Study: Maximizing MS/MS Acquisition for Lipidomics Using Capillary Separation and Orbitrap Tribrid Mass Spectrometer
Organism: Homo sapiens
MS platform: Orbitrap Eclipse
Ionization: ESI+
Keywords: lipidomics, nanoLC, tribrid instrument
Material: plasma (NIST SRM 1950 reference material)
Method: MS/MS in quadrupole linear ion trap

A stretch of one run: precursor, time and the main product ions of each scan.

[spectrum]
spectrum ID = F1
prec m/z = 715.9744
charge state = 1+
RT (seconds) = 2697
#M/Z,Abundance
428.8240,100.0
512.9040,89.5
470.9200,77.1
386.7801,70.8
485.8320,65.4
516.8400,58.9
565.8900,51.1
523.8710,44.0
581.0810,39.5
593.8931,37.2

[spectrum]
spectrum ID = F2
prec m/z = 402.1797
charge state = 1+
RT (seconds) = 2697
#M/Z,Abundance
99.0061,100.0
226.0820,63.1
225.0181,59.2
296.0960,56.2
240.0230,51.3
239.0590,38.8
221.9830,33.6
99.9881,31.9
300.0400,25.4
171.1070,24.6

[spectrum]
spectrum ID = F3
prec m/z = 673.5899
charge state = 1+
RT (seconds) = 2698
#M/Z,Abundance
382.6770,100.0
508.9140,87.5
550.9091,85.4
523.9171,61.8
466.7290,56.5
481.8640,44.9
369.3210,37.2
369.7641,27.7
424.9790,27.6
439.8590,17.8

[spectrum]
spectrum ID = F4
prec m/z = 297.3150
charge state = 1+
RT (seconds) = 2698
#M/Z,Abundance
227.0141,100.0
57.0230,39.7
90.9491,24.3
73.0151,22.7
224.9800,21.4
68.9970,19.9
282.9830,19.5
81.0700,18.4
97.0831,16.4
83.1070,15.5

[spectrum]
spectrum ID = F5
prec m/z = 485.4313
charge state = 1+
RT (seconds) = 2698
#M/Z,Abundance
58.9481,100.0
102.0990,61.2
373.8361,29.9
202.1751,18.5
284.0710,11.5
100.9100,11.3
184.0050,10.8
357.7190,10.4
429.2681,9.1
357.2131,9.1

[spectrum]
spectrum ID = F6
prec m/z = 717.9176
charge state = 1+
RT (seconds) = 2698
#M/Z,Abundance
428.8290,100.0
513.0140,99.1
580.8020,93.8
470.9120,91.3
386.8150,56.8
608.0840,53.9
516.8531,47.1
443.7361,45.4
400.7260,43.1
523.7470,42.6

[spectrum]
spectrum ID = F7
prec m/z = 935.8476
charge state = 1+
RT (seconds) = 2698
#M/Z,Abundance
102.1411,100.0
306.0140,63.4
605.4740,43.7
627.9300,41.4
727.5261,39.8
655.6271,36.6
880.0140,36.5
631.4540,36.1
94.8720,35.9
100.0041,35.4

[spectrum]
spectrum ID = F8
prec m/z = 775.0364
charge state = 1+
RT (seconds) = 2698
#M/Z,Abundance
315.3760,100.0
314.3881,45.7
425.7600,39.6
509.9091,35.5
541.8901,24.4
467.8440,19.5
715.0181,19.4
577.8860,18.6
383.6931,16.0
605.0770,14.1

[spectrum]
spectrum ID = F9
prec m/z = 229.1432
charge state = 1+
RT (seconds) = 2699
#M/Z,Abundance
100.1001,100.0
69.0470,33.5
114.1441,16.8
88.0590,14.8
55.0360,14.8
115.0660,13.4
150.9930,12.8
107.9380,11.5
95.0790,9.1
109.0430,7.2

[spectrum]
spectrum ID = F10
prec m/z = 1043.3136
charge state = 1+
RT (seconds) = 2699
#M/Z,Abundance
552.9600,100.0
468.8430,51.6
426.7981,47.4
510.9880,38.8
384.9810,23.6
698.8120,21.8
584.9680,21.1
525.8540,18.7
399.8220,18.4
551.9221,13.9

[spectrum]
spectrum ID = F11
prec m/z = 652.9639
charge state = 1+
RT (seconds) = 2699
#M/Z,Abundance
556.0161,100.0
471.8330,42.6
513.8810,42.0
504.8600,26.2
531.8541,22.4
386.6740,22.3
486.7680,21.2
588.0340,19.3
528.8921,18.6
532.3120,13.6

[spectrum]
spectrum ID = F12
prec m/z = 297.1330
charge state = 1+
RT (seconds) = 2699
#M/Z,Abundance
227.0461,100.0
225.0550,41.0
90.9660,30.0
69.0870,23.8
81.1111,22.1
283.1210,21.8
280.9571,17.8
56.9410,15.9
54.9421,14.9
226.0220,13.7

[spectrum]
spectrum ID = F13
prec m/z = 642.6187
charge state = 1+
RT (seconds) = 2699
#M/Z,Abundance
369.4500,100.0
135.1291,14.3
243.2241,13.4
341.3900,12.3
147.1300,12.0
161.1871,11.6
215.1080,8.7
149.1280,7.8
607.5700,7.6
284.2891,7.6

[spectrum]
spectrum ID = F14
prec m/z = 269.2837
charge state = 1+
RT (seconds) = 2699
#M/Z,Abundance
99.0630,100.0
54.9740,27.8
56.9611,5.7
81.0090,4.7
69.0681,3.7
83.0330,3.4
125.0240,2.3
195.1121,2.3
109.0511,1.8
111.1520,1.6

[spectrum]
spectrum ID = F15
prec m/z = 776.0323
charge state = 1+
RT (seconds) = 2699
#M/Z,Abundance
513.9270,100.0
517.9130,89.1
719.0060,54.7
429.7870,48.0
470.6880,41.9
609.0391,41.9
525.0270,38.6
486.8980,38.4
582.0500,37.1
471.9351,33.4

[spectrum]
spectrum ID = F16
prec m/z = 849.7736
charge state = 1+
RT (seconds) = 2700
#M/Z,Abundance
576.5840,100.0
550.4641,68.4
575.5350,60.7
578.7160,40.1
549.4710,38.9
552.5231,38.4
577.5640,19.9
604.5590,19.0
95.1180,14.8
109.1371,13.1

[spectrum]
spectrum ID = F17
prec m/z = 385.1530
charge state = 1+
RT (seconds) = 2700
#M/Z,Abundance
227.0660,100.0
225.0121,93.8
241.1150,50.0
298.0450,42.7
222.9951,41.2
149.0240,39.8
91.0080,34.7
166.9920,32.8
245.9530,31.5
359.0200,29.8

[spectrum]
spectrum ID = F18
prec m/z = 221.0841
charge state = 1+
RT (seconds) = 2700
#M/Z,Abundance
149.0491,100.0
73.0321,23.8
91.0281,21.3
93.0300,10.7
209.1030,9.9
177.0530,7.3
74.9060,6.7
73.9720,5.9
57.0171,5.2
167.1001,4.6

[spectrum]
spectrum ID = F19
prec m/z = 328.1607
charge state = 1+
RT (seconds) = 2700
#M/Z,Abundance
221.1060,100.0
239.0290,97.2
225.0111,45.3
98.9671,40.1
57.0130,13.7
72.9511,10.6
234.0260,8.6
91.0820,8.0
286.1300,7.1
153.0140,7.1

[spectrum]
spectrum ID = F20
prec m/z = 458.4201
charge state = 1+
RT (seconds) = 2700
#M/Z,Abundance
127.1000,100.0
203.1550,79.1
308.3750,69.3
88.0590,40.1
181.1320,20.4
357.7131,18.2
199.1160,17.8
74.0570,17.1
358.6941,14.4
122.9910,14.4

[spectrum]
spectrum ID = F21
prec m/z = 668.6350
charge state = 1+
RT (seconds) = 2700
#M/Z,Abundance
369.4170,100.0
370.3840,91.5
371.1620,57.3
161.0920,26.5
147.0701,23.9
175.9950,18.9
244.0740,16.9
174.9800,16.7
518.9360,12.8
109.0081,12.3

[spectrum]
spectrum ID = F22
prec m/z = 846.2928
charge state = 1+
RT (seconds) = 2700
#M/Z,Abundance
239.0190,100.0
221.1440,70.4
295.1680,52.6
225.0100,51.2
299.0550,31.3
369.1200,30.1
549.4061,29.4
148.9840,27.3
286.1641,25.7
166.9681,21.8

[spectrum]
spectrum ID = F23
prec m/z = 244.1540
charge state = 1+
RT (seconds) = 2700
#M/Z,Abundance
54.9310,100.0
72.9450,38.1
159.9940,21.8
216.0620,8.5
131.9591,6.1
226.1060,5.6
112.0820,5.5
69.0910,5.0
129.9140,4.8
56.9681,4.8

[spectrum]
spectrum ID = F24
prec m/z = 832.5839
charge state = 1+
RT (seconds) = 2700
#M/Z,Abundance
184.1030,100.0
649.5900,82.4
773.5380,52.8
355.0121,24.4
299.0110,19.0
359.0320,18.0
86.0140,15.6
146.9950,12.9
414.9360,12.1
72.9620,10.5

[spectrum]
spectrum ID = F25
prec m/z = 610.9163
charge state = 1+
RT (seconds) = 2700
#M/Z,Abundance
355.9970,100.0
355.0560,73.2
239.0470,23.6
426.9401,20.4
284.8130,18.6
299.0840,18.1
384.7130,17.9
510.8530,15.8
542.8990,15.7
286.0280,15.4

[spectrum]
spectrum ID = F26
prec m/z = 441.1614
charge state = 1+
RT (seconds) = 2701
#M/Z,Abundance
99.0790,100.0
352.0441,30.2
356.6880,11.4
370.7870,8.5
381.1520,8.0
158.9870,7.6
357.0381,7.2
398.7050,7.2
127.0881,4.5
181.0720,4.0

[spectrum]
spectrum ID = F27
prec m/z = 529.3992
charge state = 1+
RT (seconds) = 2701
#M/Z,Abundance
184.0750,100.0
104.1261,81.8
103.0830,26.3
511.3940,25.9
86.1110,7.6
85.0781,6.3
346.2281,5.6
452.2340,3.7
410.9440,3.0
59.9870,2.4

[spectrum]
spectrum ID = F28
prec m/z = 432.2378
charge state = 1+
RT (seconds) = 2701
#M/Z,Abundance
119.0861,100.0
135.0470,39.6
73.0151,5.8
146.9600,5.5
372.0320,4.5
98.9321,4.5
177.0120,4.4
355.3370,3.9
91.0980,3.7
362.2030,3.6

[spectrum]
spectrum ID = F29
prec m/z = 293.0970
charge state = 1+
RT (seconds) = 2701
#M/Z,Abundance
101.0900,100.0
123.0421,97.1
149.0200,40.8
197.0450,21.0
58.9491,14.7
57.0251,13.5
121.1390,10.2
275.2010,9.9
81.0160,8.8
68.9370,8.4

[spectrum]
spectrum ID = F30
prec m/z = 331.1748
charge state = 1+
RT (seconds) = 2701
#M/Z,Abundance
99.0311,100.0
229.0060,25.4
270.9601,23.6
54.9070,10.6
72.9221,10.1
80.9970,9.8
117.0170,9.8
108.0361,9.7
95.1011,8.5
177.0670,7.9

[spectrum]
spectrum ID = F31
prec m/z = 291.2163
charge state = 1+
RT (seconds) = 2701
#M/Z,Abundance
120.9910,100.0
56.9640,67.5
197.0620,36.6
123.0300,35.6
105.1101,27.8
58.9851,27.5
273.2501,27.3
109.0730,25.1
213.1731,15.5
94.9550,13.0

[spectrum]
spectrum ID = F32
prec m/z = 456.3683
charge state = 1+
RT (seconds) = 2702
#M/Z,Abundance
102.1200,100.0
74.0980,26.0
267.2191,10.8
231.2330,8.9
414.6500,7.1
327.0690,5.8
193.0241,4.8
270.8951,4.5
56.9810,4.5
297.8410,4.5

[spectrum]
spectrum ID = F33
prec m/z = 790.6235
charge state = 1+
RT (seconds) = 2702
#M/Z,Abundance
184.0311,100.0
185.0201,23.3
186.0640,15.1
731.6021,11.9
142.1150,7.8
649.5651,6.4
86.0480,6.0
607.6400,3.2
754.8621,3.1
506.3091,3.1

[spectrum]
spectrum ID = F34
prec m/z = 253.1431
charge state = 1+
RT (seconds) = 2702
#M/Z,Abundance
98.9680,100.0
197.1140,89.0
141.0390,70.6
56.9730,64.7
123.0481,53.6
109.0210,47.3
95.1021,40.3
225.1541,39.9
69.1030,39.1
81.0590,36.4

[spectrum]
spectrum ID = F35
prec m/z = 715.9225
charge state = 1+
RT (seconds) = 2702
#M/Z,Abundance
510.9561,100.0
384.8630,97.3
426.7751,93.6
468.9620,88.9
578.9420,59.7
606.0260,45.2
542.8260,42.0
483.8651,41.6
441.7191,39.9
356.6851,37.1

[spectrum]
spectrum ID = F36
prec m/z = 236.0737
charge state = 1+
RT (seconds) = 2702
#M/Z,Abundance
219.0750,100.0
180.0970,58.0
57.0490,51.2
141.0310,50.9
95.0830,40.3
55.9851,20.9
179.1241,19.2
58.0200,18.9
102.0471,17.2
104.0730,15.2

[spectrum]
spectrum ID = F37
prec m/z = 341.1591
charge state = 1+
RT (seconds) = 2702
#M/Z,Abundance
72.9580,100.0
99.0741,99.0
91.0540,79.2
325.0190,29.3
56.9621,15.3
81.0140,9.6
95.0431,7.0
323.1280,5.7
123.0341,5.2
111.0171,4.3

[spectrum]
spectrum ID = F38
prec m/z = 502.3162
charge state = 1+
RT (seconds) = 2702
#M/Z,Abundance
74.0300,100.0
119.1290,77.3
102.0650,65.2
308.3641,44.7
264.1100,34.0
291.2061,32.5
87.9120,30.9
205.0701,28.2
133.1300,27.7
484.9680,23.8

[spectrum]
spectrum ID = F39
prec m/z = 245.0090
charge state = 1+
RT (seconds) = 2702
#M/Z,Abundance
163.0020,100.0
54.9761,85.1
161.0320,82.8
83.1070,69.1
145.0070,67.4
99.0400,65.2
84.0930,48.1
119.0090,45.9
171.0030,36.6
147.0450,33.7

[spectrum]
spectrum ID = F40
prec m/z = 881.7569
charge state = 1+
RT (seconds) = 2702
#M/Z,Abundance
608.6400,100.0
599.6280,90.6
607.5980,64.6
580.5710,64.6
579.6400,64.5
577.4930,61.3
581.6661,52.5
582.4960,51.1
578.4970,48.9
625.4700,39.7

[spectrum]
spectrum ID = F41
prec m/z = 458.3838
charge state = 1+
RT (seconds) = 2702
#M/Z,Abundance
127.0490,100.0
308.2780,95.7
203.0850,53.3
199.0031,36.0
181.0500,30.4
102.1331,28.6
138.9221,13.4
184.8841,10.3
193.8781,10.0
109.1130,9.7

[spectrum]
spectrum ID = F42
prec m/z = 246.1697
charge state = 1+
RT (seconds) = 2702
#M/Z,Abundance
115.1050,100.0
69.0181,43.8
162.0361,21.5
111.0890,11.6
83.0010,11.4
72.9860,10.6
101.0160,9.8
54.8911,9.4
145.9620,9.3
99.0360,9.1

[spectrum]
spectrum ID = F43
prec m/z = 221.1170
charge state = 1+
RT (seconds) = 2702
#M/Z,Abundance
73.0590,100.0
90.9420,89.2
92.0611,59.9
73.9640,52.1
162.0200,17.1
180.0540,12.9
87.0140,12.6
165.9791,9.7
179.0030,5.9
96.1170,5.2

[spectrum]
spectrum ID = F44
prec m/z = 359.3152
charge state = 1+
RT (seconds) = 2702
#M/Z,Abundance
99.0790,100.0
100.0031,32.0
270.0811,13.1
54.8980,7.9
71.0750,5.7
57.0101,5.5
82.9760,5.3
177.0630,5.2
94.9741,4.9
109.1241,4.6

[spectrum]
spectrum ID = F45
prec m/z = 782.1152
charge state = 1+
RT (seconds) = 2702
#M/Z,Abundance
184.0940,100.0
722.4360,50.2
598.5660,39.5
552.0600,39.3
185.2050,31.1
86.0040,24.4
146.9510,24.0
440.9270,14.9
524.6500,14.8
509.8751,13.0

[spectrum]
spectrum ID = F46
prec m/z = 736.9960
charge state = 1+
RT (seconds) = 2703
#M/Z,Abundance
658.0320,100.0
509.8890,65.9
552.0400,63.5
284.8401,45.1
512.8610,42.1
510.8181,39.2
384.4330,38.8
483.2890,38.0
557.0470,35.0
74.0920,33.9

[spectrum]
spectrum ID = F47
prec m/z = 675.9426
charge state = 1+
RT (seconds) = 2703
#M/Z,Abundance
369.3800,100.0
552.0081,70.8
509.8980,58.1
467.9010,55.5
383.7841,53.3
425.8011,46.4
524.9570,39.0
482.8711,21.0
440.8260,19.4
355.8630,18.6

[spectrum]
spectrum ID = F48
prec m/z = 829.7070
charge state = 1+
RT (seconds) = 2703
#M/Z,Abundance
570.6721,100.0
523.4960,43.8
299.1381,15.9
184.0961,15.9
563.4360,8.5
225.1771,6.2
550.3821,4.4
85.0701,3.8
646.5220,3.7
86.0451,3.1

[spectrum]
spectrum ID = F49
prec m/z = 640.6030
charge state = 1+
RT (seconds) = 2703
#M/Z,Abundance
369.3111,100.0
339.1390,46.1
605.5310,42.1
283.2811,30.7
121.1221,29.5
431.6930,27.1
445.6951,24.6
328.0020,21.2
622.7510,20.9
434.0060,19.2

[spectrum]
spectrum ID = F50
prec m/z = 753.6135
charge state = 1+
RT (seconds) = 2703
#M/Z,Abundance
184.0661,100.0
185.0550,26.8
186.0620,11.3
570.5900,10.7
86.0600,3.9
466.9061,2.8
523.8800,2.5
550.8540,2.0
636.0430,1.8
355.0621,1.7

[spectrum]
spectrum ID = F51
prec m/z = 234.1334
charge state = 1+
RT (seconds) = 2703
#M/Z,Abundance
217.0800,100.0
173.0930,81.1
154.9540,65.4
111.0950,48.8
101.0130,17.5
199.0090,16.0
83.0011,13.2
70.9751,11.2
44.9001,10.4
56.9630,10.3

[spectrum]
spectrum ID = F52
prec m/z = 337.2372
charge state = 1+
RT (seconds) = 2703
#M/Z,Abundance
249.1470,100.0
86.9370,69.7
221.0210,61.2
56.9140,51.2
277.2530,48.2
175.1540,26.7
193.0541,24.8
239.1260,22.5
276.9100,21.7
259.1640,21.7

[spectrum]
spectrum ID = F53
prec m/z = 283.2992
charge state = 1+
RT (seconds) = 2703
#M/Z,Abundance
142.0430,100.0
88.0920,38.5
54.9370,10.7
56.9810,1.0

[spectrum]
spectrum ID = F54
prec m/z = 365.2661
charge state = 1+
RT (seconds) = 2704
#M/Z,Abundance
88.0511,100.0
149.0741,86.1
83.0581,70.2
197.0701,69.4
109.0101,51.1
57.0750,50.6
85.0941,44.9
146.9980,43.7
216.9670,43.1
150.1240,38.9

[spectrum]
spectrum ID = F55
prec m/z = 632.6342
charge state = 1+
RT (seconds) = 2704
#M/Z,Abundance
264.2750,100.0
466.8980,24.7
550.9620,22.5
424.8281,18.8
508.8500,17.6
523.9050,17.6
282.2540,16.5
439.7300,11.8
354.7851,10.1
481.8620,8.7

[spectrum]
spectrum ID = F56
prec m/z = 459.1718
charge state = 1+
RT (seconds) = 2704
#M/Z,Abundance
159.0810,100.0
224.9750,91.6
226.0240,86.9
240.1590,74.2
383.2340,68.9
166.9091,60.0
221.0780,56.0
299.1341,51.9
300.0050,51.4
148.9290,49.9

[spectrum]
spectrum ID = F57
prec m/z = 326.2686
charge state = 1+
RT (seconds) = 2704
#M/Z,Abundance
242.0381,100.0
58.9930,62.7
121.0780,25.2
88.0960,23.2
183.0011,22.3
56.9240,17.7
85.0190,13.7
147.0320,10.7
71.0641,10.7
83.0811,9.8

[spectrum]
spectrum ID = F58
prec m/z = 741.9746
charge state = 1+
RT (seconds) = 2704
#M/Z,Abundance
183.9870,100.0
535.7640,83.7
617.6061,69.6
508.5980,54.8
409.8681,53.1
509.0650,45.8
536.0910,45.7
468.2951,32.7
88.0410,32.5
723.0571,31.5

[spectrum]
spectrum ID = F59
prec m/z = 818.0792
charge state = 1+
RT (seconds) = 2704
#M/Z,Abundance
183.9731,100.0
384.8321,44.1
553.2220,41.9
426.7730,35.1
355.0980,31.9
468.7381,28.5
479.5840,28.0
429.1041,26.8
498.9471,24.2
523.7501,23.1

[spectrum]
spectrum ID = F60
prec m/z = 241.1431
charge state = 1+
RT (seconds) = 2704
#M/Z,Abundance
57.0130,100.0
68.9980,99.7
223.0421,79.7
54.9551,53.1
71.0301,48.8
82.9590,43.8
105.0410,43.7
97.0601,34.4
95.0310,33.1
109.0211,31.7

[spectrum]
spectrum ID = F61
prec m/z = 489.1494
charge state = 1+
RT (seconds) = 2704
#M/Z,Abundance
105.0590,100.0
411.0861,55.5
123.0511,46.5
419.0100,43.3
400.8841,36.9
74.0241,27.3
149.0411,20.7
119.0490,19.6
328.2991,16.1
471.3151,15.4

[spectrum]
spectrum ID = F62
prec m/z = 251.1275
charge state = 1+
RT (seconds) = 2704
#M/Z,Abundance
58.9551,100.0
98.9370,24.3
148.9530,23.9
56.9050,10.7
233.1301,8.6
95.0460,7.2
120.0400,6.8
191.0900,5.8
152.9670,5.7
195.2500,3.6

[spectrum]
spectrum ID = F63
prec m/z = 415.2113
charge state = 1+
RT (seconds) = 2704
#M/Z,Abundance
119.0980,100.0
345.8411,26.0
91.0220,13.2
72.9271,10.9
111.0540,10.5
71.0190,8.7
344.8851,8.7
129.0640,8.5
146.8850,6.9
73.9641,6.5

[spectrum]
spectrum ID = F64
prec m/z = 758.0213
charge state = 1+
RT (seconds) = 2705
#M/Z,Abundance
184.0820,100.0
299.0681,83.7
358.9391,37.9
355.0880,29.2
429.0930,19.8
415.1270,19.7
239.0800,14.4
281.0291,11.5
221.1261,11.1
149.0980,10.8

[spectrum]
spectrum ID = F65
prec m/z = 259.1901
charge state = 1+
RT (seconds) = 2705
#M/Z,Abundance
111.0220,100.0
119.0340,96.5
123.0110,89.5
175.0250,81.6
95.0611,75.0
133.1480,74.4
160.9721,66.9
189.0030,63.5
146.9300,62.1
56.9601,59.2

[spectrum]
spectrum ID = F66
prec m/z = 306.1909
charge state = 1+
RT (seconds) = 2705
#M/Z,Abundance
99.0840,100.0
88.0390,36.4
73.0530,12.0
288.2520,9.6
219.0790,8.1
111.0311,6.9
143.0371,5.6
113.1131,4.8
70.9590,4.7
222.0291,4.7

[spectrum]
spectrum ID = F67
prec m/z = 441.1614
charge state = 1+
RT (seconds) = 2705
#M/Z,Abundance
371.6770,100.0
88.0510,94.2
98.9710,93.7
60.0250,54.3
353.0820,53.0
400.0060,38.3
100.0561,35.9
58.9430,31.1
357.9430,30.0
117.1040,20.5

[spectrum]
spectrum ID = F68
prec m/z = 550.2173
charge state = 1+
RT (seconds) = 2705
#M/Z,Abundance
384.8050,100.0
426.8250,56.3
468.8540,40.6
356.7380,33.8
510.9250,18.2
240.0591,6.0
223.0940,5.1
241.0860,4.9
239.1040,4.8
372.0070,3.9

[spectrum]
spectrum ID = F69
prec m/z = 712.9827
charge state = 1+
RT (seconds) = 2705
#M/Z,Abundance
507.8650,100.0
465.9440,73.1
381.9590,54.2
539.8060,50.2
602.9940,47.7
423.7160,47.4
511.6740,45.8
480.7780,44.1
353.7860,42.0
575.9120,34.6

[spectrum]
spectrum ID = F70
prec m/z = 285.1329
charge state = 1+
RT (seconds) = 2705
#M/Z,Abundance
98.9730,100.0
144.0130,90.8
268.8640,74.7
143.1100,70.3
71.0830,63.7
142.0741,63.1
88.0850,62.0
57.0171,60.1
267.1260,56.4
95.0640,51.4

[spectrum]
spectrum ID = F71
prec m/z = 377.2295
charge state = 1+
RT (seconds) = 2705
#M/Z,Abundance
102.0441,100.0
336.1371,82.4
105.1051,15.5
179.1140,14.8
135.0160,14.3
87.9580,12.2
89.0370,9.9
185.1020,9.2
318.1170,7.9
360.1470,7.6

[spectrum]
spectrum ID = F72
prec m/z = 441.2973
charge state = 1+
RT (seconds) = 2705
#M/Z,Abundance
99.0840,100.0
352.0610,37.5
381.3380,9.5
102.0510,7.0
159.0870,7.0
181.0640,4.1
71.1020,3.9
56.9100,3.4
265.3271,3.4
203.0711,3.2

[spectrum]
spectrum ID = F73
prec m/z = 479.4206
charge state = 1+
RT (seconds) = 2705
#M/Z,Abundance
142.1100,100.0
88.0680,45.0
202.1051,28.5
372.1041,24.0
240.0890,21.2
123.0770,17.3
240.9890,16.4
284.9800,14.7
222.9340,13.9
228.1390,13.3

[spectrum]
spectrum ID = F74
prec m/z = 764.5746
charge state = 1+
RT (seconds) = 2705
#M/Z,Abundance
184.1630,100.0
103.0811,94.1
194.8481,46.7
125.0690,36.5
523.1490,33.8
204.0910,27.8
439.6901,27.4
414.8801,26.7
624.5280,26.6
477.6660,22.6

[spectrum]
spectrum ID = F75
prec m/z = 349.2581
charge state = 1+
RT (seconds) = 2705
#M/Z,Abundance
146.9991,100.0
349.2631,57.5
102.0620,24.6
148.9460,23.6
228.9140,18.4
212.9650,10.7
109.1250,10.0
58.9151,9.4
271.0821,7.6
98.9201,7.0

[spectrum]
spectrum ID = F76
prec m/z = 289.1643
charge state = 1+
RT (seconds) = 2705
#M/Z,Abundance
98.9871,100.0
229.1220,32.7
271.0481,30.7
95.0490,21.4
147.0620,20.8
55.0391,17.8
109.0540,16.9
121.0290,16.4
97.0140,16.2
56.9270,15.9

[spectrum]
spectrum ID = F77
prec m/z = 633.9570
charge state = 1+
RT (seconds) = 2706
#M/Z,Abundance
467.9900,100.0
509.8630,94.5
551.9971,86.8
383.6510,72.9
425.8430,68.4
525.0550,64.4
482.8090,50.8
264.2390,41.3
426.3520,29.8
440.9100,28.3

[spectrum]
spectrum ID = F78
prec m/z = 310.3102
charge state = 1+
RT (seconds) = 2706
#M/Z,Abundance
101.0990,100.0
59.0290,77.1
56.9270,25.8
59.9231,20.4
149.0350,18.6
69.0640,17.3
121.1380,16.1
275.2711,15.5
80.9651,10.5
268.1141,9.4

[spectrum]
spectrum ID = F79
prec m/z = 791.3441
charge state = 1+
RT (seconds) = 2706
#M/Z,Abundance
184.0780,100.0
315.2860,59.4
314.2260,21.8
775.4140,13.7
651.5760,12.8
102.1161,12.5
142.0331,11.8
563.0920,8.2
521.3790,6.9
519.4100,6.3

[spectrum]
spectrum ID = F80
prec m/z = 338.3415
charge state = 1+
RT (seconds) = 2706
#M/Z,Abundance
182.1330,100.0
249.2321,93.2
83.0140,71.7
227.1440,68.7
210.1280,68.6
213.1400,66.4
323.1820,49.2
69.0370,46.0
277.1271,45.5
267.2220,44.3

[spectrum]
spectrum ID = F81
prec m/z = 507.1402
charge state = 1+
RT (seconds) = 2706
#M/Z,Abundance
122.9610,100.0
381.6591,91.8
353.7831,81.2
382.0280,46.1
124.0310,42.8
423.7240,38.4
490.1800,21.8
367.6920,17.3
353.3400,16.3
104.1410,16.0

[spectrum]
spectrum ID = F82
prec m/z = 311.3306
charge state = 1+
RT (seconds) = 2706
#M/Z,Abundance
238.9630,100.0
221.0791,71.1
224.9931,43.5
72.9811,19.7
91.0001,14.9
56.9551,7.9
97.0850,4.5
83.0470,4.1
111.0650,3.8
101.0650,3.3

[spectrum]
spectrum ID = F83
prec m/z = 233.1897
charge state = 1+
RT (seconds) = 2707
#M/Z,Abundance
56.9661,100.0
177.1390,47.9
159.0120,35.8
107.0160,31.5
148.9310,29.4
121.1340,28.3
104.9451,26.7
134.9360,25.6
54.9230,25.5
59.0290,23.2

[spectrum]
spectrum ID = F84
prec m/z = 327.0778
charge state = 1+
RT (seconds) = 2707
#M/Z,Abundance
238.9980,100.0
221.0381,62.6
225.0100,31.1
98.9330,16.4
91.0610,9.2
72.9850,6.4
227.0560,5.2
56.9531,4.6
238.0170,3.9
310.2050,3.3

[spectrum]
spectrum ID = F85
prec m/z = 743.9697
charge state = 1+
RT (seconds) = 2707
#M/Z,Abundance
538.8831,100.0
620.9550,76.3
511.7211,68.1
454.7770,39.2
496.8391,38.8
469.8360,35.4
512.0950,32.6
578.6550,19.7
356.8141,19.6
183.8691,17.3

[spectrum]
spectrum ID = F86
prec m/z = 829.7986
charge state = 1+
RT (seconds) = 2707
#M/Z,Abundance
570.6320,100.0
523.5220,31.9
184.0580,10.9
225.1231,7.6
95.0790,5.9
299.1370,4.2
109.0750,3.3
646.6021,3.2
111.1020,2.6
770.5350,2.6

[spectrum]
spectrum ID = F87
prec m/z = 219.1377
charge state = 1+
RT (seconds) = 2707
#M/Z,Abundance
100.0721,100.0
156.0101,47.9
112.0960,32.4
111.1150,31.9
174.0551,31.5
44.9180,20.7
101.0670,18.1
54.9270,17.7
84.0750,14.0
155.0570,11.8

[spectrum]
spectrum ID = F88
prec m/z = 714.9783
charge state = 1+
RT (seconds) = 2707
#M/Z,Abundance
383.7490,100.0
467.8310,92.5
425.7530,82.3
509.9601,78.9
578.0110,47.4
604.9870,46.9
541.8240,36.9
398.8350,33.2
355.7170,31.3
482.8720,30.6

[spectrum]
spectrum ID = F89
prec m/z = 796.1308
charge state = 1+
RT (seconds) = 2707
#M/Z,Abundance
102.1130,100.0
184.0340,86.0
552.8911,19.2
584.8630,18.6
553.2350,10.7
469.0170,9.2
737.5051,8.1
694.1151,7.8
524.3240,7.5
510.9710,7.2

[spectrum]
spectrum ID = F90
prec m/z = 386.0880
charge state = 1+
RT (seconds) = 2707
#M/Z,Abundance
357.7810,100.0
225.9870,38.7
225.0400,38.6
239.0780,21.9
240.0210,20.1
222.1111,19.4
300.0390,14.7
221.0730,13.0
148.9861,12.2
73.0060,11.9

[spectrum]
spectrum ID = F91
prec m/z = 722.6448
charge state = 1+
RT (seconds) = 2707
#M/Z,Abundance
74.0120,100.0
598.5781,18.8
183.9911,10.5
88.0680,9.4
674.5021,6.4
607.6470,6.3
387.2340,5.0
686.5880,4.7
651.5471,4.5
634.5441,4.4

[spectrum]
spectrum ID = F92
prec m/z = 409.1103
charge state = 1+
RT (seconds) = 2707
#M/Z,Abundance
271.0010,100.0
228.8860,92.9
83.0250,10.3
120.9331,9.5
111.1331,8.7
94.9681,8.6
357.0010,8.4
349.1301,8.4
247.0291,8.1
353.1370,8.0

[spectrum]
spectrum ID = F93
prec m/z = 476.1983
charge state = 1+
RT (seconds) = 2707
#M/Z,Abundance
142.0500,100.0
372.1320,73.2
88.0170,64.3
225.9550,45.4
240.0310,43.3
284.8531,39.7
202.1770,39.2
300.1151,39.2
226.9841,38.6
223.0241,37.4

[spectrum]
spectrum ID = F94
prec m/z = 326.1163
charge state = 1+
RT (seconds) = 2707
#M/Z,Abundance
241.9510,100.0
59.0030,27.9
88.0670,17.7
71.0290,9.8
121.0591,9.4
284.2300,8.0
84.9730,7.9
117.0951,7.7
89.0650,6.7
100.0640,5.3

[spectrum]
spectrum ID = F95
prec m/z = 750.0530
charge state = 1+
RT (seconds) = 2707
#M/Z,Abundance
88.0630,100.0
481.6781,13.9
102.0751,13.3
538.7260,11.4
465.8770,10.9
575.3550,10.0
567.9691,9.6
264.2301,9.4
441.8580,9.2
466.7681,8.9

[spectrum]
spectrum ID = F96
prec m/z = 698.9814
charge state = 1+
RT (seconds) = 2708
#M/Z,Abundance
239.1481,100.0
225.1000,82.9
299.0440,77.2
295.0550,66.4
221.0770,56.8
370.1250,55.4
635.0211,48.6
221.9651,44.8
556.8931,43.7
240.0301,39.5

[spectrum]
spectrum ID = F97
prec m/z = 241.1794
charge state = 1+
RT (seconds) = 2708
#M/Z,Abundance
57.0030,100.0
105.1140,80.4
68.9050,71.4
185.0960,70.3
54.9690,56.6
83.0070,54.9
223.0650,51.8
97.0061,46.7
157.1740,41.3
95.0160,38.4

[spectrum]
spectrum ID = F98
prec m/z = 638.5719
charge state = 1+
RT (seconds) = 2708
#M/Z,Abundance
339.2960,100.0
603.6620,68.6
638.5771,50.2
582.1490,24.0
500.8091,18.5
603.3070,15.2
456.7350,14.6
540.9280,13.3
486.6690,12.0
513.7370,11.5

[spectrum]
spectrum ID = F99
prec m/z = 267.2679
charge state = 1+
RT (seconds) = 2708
#M/Z,Abundance
56.9471,100.0
109.0500,27.1
95.0560,26.0
97.1141,22.0
249.1021,20.6
69.0870,19.9
123.1410,19.8
121.0350,18.0
165.2040,18.0
147.0690,17.8

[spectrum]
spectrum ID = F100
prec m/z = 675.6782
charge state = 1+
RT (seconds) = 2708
#M/Z,Abundance
369.3800,100.0
552.0490,33.1
383.7610,23.4
509.9500,23.3
467.8581,22.1
425.7881,19.3
524.9220,17.1
184.0531,11.0
161.1671,10.1
147.1180,10.1
